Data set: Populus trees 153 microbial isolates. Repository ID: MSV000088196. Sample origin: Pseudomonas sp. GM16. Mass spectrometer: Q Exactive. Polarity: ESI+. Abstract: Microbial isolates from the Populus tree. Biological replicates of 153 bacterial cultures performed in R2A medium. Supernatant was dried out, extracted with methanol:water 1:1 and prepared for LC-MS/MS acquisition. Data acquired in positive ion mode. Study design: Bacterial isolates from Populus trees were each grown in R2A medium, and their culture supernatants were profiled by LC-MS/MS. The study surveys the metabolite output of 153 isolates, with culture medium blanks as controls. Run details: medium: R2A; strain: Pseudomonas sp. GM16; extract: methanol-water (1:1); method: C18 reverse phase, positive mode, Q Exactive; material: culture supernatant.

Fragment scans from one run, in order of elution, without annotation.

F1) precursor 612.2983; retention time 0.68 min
# big peaks (above 40% of base peak)
286.1401 / 456.2094
# mid-size peaks (10-40%)
171.0766 / 189.0872 / 268.1293
# small peaks (below 10%)
127.0868 / 129.1022 / 131.0816 / 143.0818 / 155.0817 / 156.0771 / 183.0766 / 211.1078 / 238.0936 / 269.1331 / 287.1440 / 343.1624 / 381.1770 / 396.2239 / 424.2209 / 457.2123 / 502.2421

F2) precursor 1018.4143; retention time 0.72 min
# big peaks (above 40% of base peak)
956.4113 / 1000.4023 / 1018.4124
# mid-size peaks (10-40%)
583.2159 / 627.2060 / 645.2164 / 938.4038 / 957.4138 / 982.3900 / 1001.4014
# small peaks (below 10%)
360.3273 / 482.0771 / 509.2146 / 565.2034 / 652.8551 / 772.3550 / 800.5249 / 882.4077 / 883.4129 / 939.3981 / 958.5140 / 1008.5457

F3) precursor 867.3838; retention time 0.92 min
# big peaks (above 40% of base peak)
511.2515 / 681.3210
# mid-size peaks (10-40%)
414.1988 / 438.1978 / 512.2555 / 682.3245
# small peaks (below 10%)
127.0866 / 155.0820 / 171.0765 / 244.1296 / 268.1299 / 284.1242 / 301.1501 / 357.1406 / 381.1765 / 454.1930 / 568.2724 / 606.2884 / 615.2338 / 624.2606 / 663.3082 / 867.3832

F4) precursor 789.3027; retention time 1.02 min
# big peaks (above 40% of base peak)
617.2202 / 761.3107 / 771.2951
# mid-size peaks (10-40%)
599.2104 / 688.2584 / 717.2821 / 743.2988 / 745.2740 / 762.3143 / 772.2967 / 789.3048
# small peaks (below 10%)
238.0937 / 458.2047 / 543.2196 / 614.2571 / 618.2231 / 687.3096 / 688.3100 / 689.2629 / 744.2962 / 746.2818 / 753.2803

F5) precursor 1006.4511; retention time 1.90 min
# big peaks (above 40% of base peak)
944.4478
# mid-size peaks (10-40%)
571.2519 / 945.4511 / 1006.4501
# small peaks (below 10%)
395.2088 / 497.2509 / 501.2356 / 530.5809 / 553.2421 / 572.2552 / 615.2405 / 633.2523 / 634.2559 / 786.3729 / 814.3708 / 870.4495 / 877.4077 / 926.4366 / 927.4384 / 970.4138 / 988.4442 / 989.3906

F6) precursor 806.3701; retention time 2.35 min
# big peaks (above 40% of base peak)
357.1410 / 602.2791
# mid-size peaks (10-40%)
171.0768 / 188.1032 / 242.1139 / 272.1246 / 414.1626 / 418.2092 / 467.2259 / 485.2362 / 495.2209 / 513.2310 / 584.2688 / 603.2820
# small peaks (below 10%)
244.1294 / 315.1668 / 343.1615 / 361.1721 / 386.1679 / 432.2096 / 446.2038 / 514.2341

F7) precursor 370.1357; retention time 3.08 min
# big peaks (above 40% of base peak)
288.1629
# mid-size peaks (10-40%)
206.1904 / 289.1661 / 370.1354
# small peaks (below 10%)
207.1938

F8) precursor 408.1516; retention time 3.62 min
# big peaks (above 40% of base peak)
246.2220 / 408.1515
# mid-size peaks (10-40%)
166.0864 / 244.2064 / 326.1790
# small peaks (below 10%)
109.0650 / 111.0807 / 113.0598 / 120.0810 / 123.0808 / 130.0652 / 132.1020 / 136.0756 / 197.1286 / 208.2063 / 215.1394 / 245.2141 / 247.2254 / 262.2169 / 296.1358 / 327.1819 / 345.1111

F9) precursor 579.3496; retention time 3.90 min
# big peaks (above 40% of base peak)
290.1786
# mid-size peaks (10-40%)
208.2061 / 291.1817
# small peaks (below 10%)
209.2095

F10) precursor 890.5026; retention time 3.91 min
# big peaks (above 40% of base peak)
312.1607
# mid-size peaks (10-40%)
208.2062 / 230.1882
# small peaks (below 10%)
209.2095 / 231.1916 / 290.1786 / 313.1639

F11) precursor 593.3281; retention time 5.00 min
# big peaks (above 40% of base peak)
132.9874 / 301.1389 / 319.1497
# mid-size peaks (10-40%)
129.0288 / 189.0340 / 191.0294
# small peaks (below 10%)
101.0598 / 123.0804 / 139.0217 / 169.0863 / 173.0190 / 185.0809 / 189.0704 / 209.0406 / 257.1491 / 259.0394 / 275.1599 / 293.1576 / 299.1438 / 302.1418 / 317.0817 / 320.1527

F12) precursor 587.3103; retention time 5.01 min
# big peaks (above 40% of base peak)
243.1271
# mid-size peaks (10-40%)
115.0068 / 133.0173 / 159.0330 / 173.0489 / 185.0125 / 199.0643 / 203.0227 / 261.1379 / 269.1429 / 287.1526 / 313.1316 / 331.1439
# small peaks (below 10%)
156.0333 / 177.0437 / 181.0856 / 203.0961 / 229.0388 / 244.1309 / 273.0286 / 295.1215 / 301.1690

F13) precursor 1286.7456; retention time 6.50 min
# big peaks (above 40% of base peak)
454.2553 / 472.2660 / 567.3394 / 585.3500
# mid-size peaks (10-40%)
256.1910 / 329.1820 / 371.2187 / 568.3428 / 698.4348 / 767.4551
# small peaks (below 10%)
228.1961 / 242.1493 / 312.1552 / 371.1952 / 428.2397 / 442.2661 / 444.2708 / 455.2579 / 541.3232 / 586.3541 / 680.4220 / 785.4643

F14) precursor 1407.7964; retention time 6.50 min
# big peaks (above 40% of base peak)
1407.7960
# mid-size peaks (10-40%)
1037.5840
# small peaks (below 10%)
207.2290 / 218.7972 / 248.8388 / 280.0046 / 634.3943 / 657.6951 / 668.4891 / 805.6195 / 1135.5829 / 1389.7844

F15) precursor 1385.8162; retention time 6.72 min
# big peaks (above 40% of base peak)
440.2395 / 553.3234 / 571.3343
# mid-size peaks (10-40%)
256.1909 / 371.2181 / 442.2662 / 458.2502 / 684.4191 / 753.4400 / 771.4521
# small peaks (below 10%)
228.1958 / 242.1502 / 298.1396 / 329.1823 / 355.2340 / 525.3292 / 543.3404 / 554.3260 / 572.3363 / 666.4090 / 685.4222 / 866.5257

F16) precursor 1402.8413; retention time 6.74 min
# big peaks (above 40% of base peak)
440.2396 / 553.3241 / 571.3348
# mid-size peaks (10-40%)
256.1909 / 329.1823 / 371.2184 / 442.2664 / 458.2506 / 684.4185 / 753.4404 / 771.4495 / 866.5251
# small peaks (below 10%)
228.1962 / 242.1501 / 298.1408 / 355.2341 / 554.3259 / 555.3501 / 567.3387 / 572.3365 / 666.4079 / 1125.6731

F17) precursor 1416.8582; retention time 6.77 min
# big peaks (above 40% of base peak)
454.2547 / 567.3396 / 585.3497
# mid-size peaks (10-40%)
256.1909 / 329.1815 / 472.2656 / 555.3503 / 680.4238 / 698.4349 / 767.4543 / 785.4653 / 880.5380
# small peaks (below 10%)
228.1961 / 242.1499 / 312.1552 / 371.2193 / 397.2431 / 424.2559 / 428.2385 / 537.3402 / 541.3235 / 557.3588

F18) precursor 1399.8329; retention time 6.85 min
# big peaks (above 40% of base peak)
454.2552 / 567.3395 / 585.3499
# mid-size peaks (10-40%)
256.1909 / 329.1824 / 472.2658 / 698.4340 / 767.4559
# small peaks (below 10%)
228.1960 / 242.1501 / 371.2179 / 428.2392 / 442.2664 / 444.2714 / 539.3440 / 541.3266 / 557.3530 / 568.3436 / 586.3544 / 749.4436 / 785.4650 / 880.5416

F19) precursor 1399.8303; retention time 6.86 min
# big peaks (above 40% of base peak)
454.2552 / 567.3394 / 585.3500
# mid-size peaks (10-40%)
256.1911 / 472.2659 / 698.4341 / 767.4553
# small peaks (below 10%)
228.1959 / 242.1502 / 329.1818 / 371.2176 / 428.2435 / 442.2675 / 444.2708 / 539.3456 / 541.3256 / 557.3553 / 568.3427 / 586.3553 / 680.4256 / 785.4655 / 880.5400

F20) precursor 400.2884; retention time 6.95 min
# big peaks (above 40% of base peak)
400.2885
# mid-size peaks (10-40%)
318.3159
# small peaks (below 10%)
319.2998 / 319.3194

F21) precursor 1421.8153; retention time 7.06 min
# big peaks (above 40% of base peak)
1421.8102
# mid-size peaks (10-40%)
1051.5991
# small peaks (below 10%)
134.8239 / 160.9024 / 211.1209 / 228.9922 / 285.7788 / 290.3409 / 371.9028 / 375.8272 / 454.7685 / 482.1750 / 526.4470 / 586.6462 / 607.6988 / 906.8043 / 1010.9228 / 1108.6375 / 1222.6211 / 1404.4205

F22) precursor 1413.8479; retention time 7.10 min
# big peaks (above 40% of base peak)
468.2708 / 581.3554 / 599.3660
# mid-size peaks (10-40%)
284.2223 / 329.1822 / 399.2504 / 442.2672 / 486.2815 / 712.4506 / 781.4727
# small peaks (below 10%)
242.1500 / 256.2279 / 298.1406 / 498.2545 / 553.3593 / 555.3498 / 567.3378 / 571.3683 / 595.3729 / 694.4393 / 799.4808 / 894.5526

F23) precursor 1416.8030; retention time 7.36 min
# big peaks (above 40% of base peak)
454.2559 / 472.2113 / 585.2960
# mid-size peaks (10-40%)
227.1758 / 228.1956 / 256.1912 / 274.1477 / 312.1555 / 329.1825 / 330.1118 / 442.2661 / 555.3514 / 567.2858 / 572.2936 / 603.3057 / 698.3804 / 785.4103 / 1027.5408 / 1144.5909
# small peaks (below 10%)
242.1498 / 261.1451 / 827.4237

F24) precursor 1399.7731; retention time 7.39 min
# big peaks (above 40% of base peak)
256.1910 / 454.2553 / 567.3397
# mid-size peaks (10-40%)
228.1961 / 242.1500 / 284.1612 / 312.1557 / 329.1825 / 347.1386 / 425.2395 / 460.2221 / 539.3447 / 572.2942 / 573.3072 / 680.4222
# small peaks (below 10%)
101.0711 / 261.1446 / 373.1912 / 472.2656 / 686.3962 / 714.3934 / 799.4849

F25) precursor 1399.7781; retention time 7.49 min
# big peaks (above 40% of base peak)
256.1909 / 454.2552 / 567.3397
# mid-size peaks (10-40%)
228.1962 / 242.1500 / 284.1609 / 312.1557 / 329.1824 / 442.2661 / 539.3445 / 572.2933 / 585.3515 / 698.3795
# small peaks (below 10%)
371.2176 / 424.2572 / 460.2226 / 530.2279 / 590.2499 / 601.3071 / 625.3004 / 767.3984 / 785.4099

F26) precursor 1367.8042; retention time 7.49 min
# big peaks (above 40% of base peak)
256.1910 / 454.2553 / 567.3395
# mid-size peaks (10-40%)
228.1961 / 242.1503 / 284.1608 / 312.1557 / 329.1823 / 397.2450 / 425.2401 / 539.3450 / 572.2937 / 585.3504 / 680.4237 / 714.3916
# small peaks (below 10%)
296.1969 / 441.1985 / 442.2667 / 472.2653 / 568.3425 / 601.3078 / 749.4446

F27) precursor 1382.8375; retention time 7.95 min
# big peaks (above 40% of base peak)
256.1911 / 312.1562 / 438.2603 / 454.2554 / 551.3449 / 567.3401
# mid-size peaks (10-40%)
228.1965 / 240.1963 / 242.1506 / 284.1609 / 329.1819 / 397.2454 / 424.2554 / 425.2389 / 442.2666 / 455.2591 / 538.3237 / 539.3438 / 555.3496 / 568.3422 / 572.2936 / 680.4233

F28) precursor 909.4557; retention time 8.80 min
# big peaks (above 40% of base peak)
651.3337 / 909.4554
# mid-size peaks (10-40%)
652.3374 / 697.3391 / 775.4185
# small peaks (below 10%)
314.0888 / 369.0777 / 397.0726 / 509.1482 / 553.1740 / 597.2021 / 627.1998 / 650.3404 / 679.3285 / 680.3307 / 697.3951 / 698.3437 / 718.3971 / 776.4221 / 865.4308 / 891.4390 / 892.4413
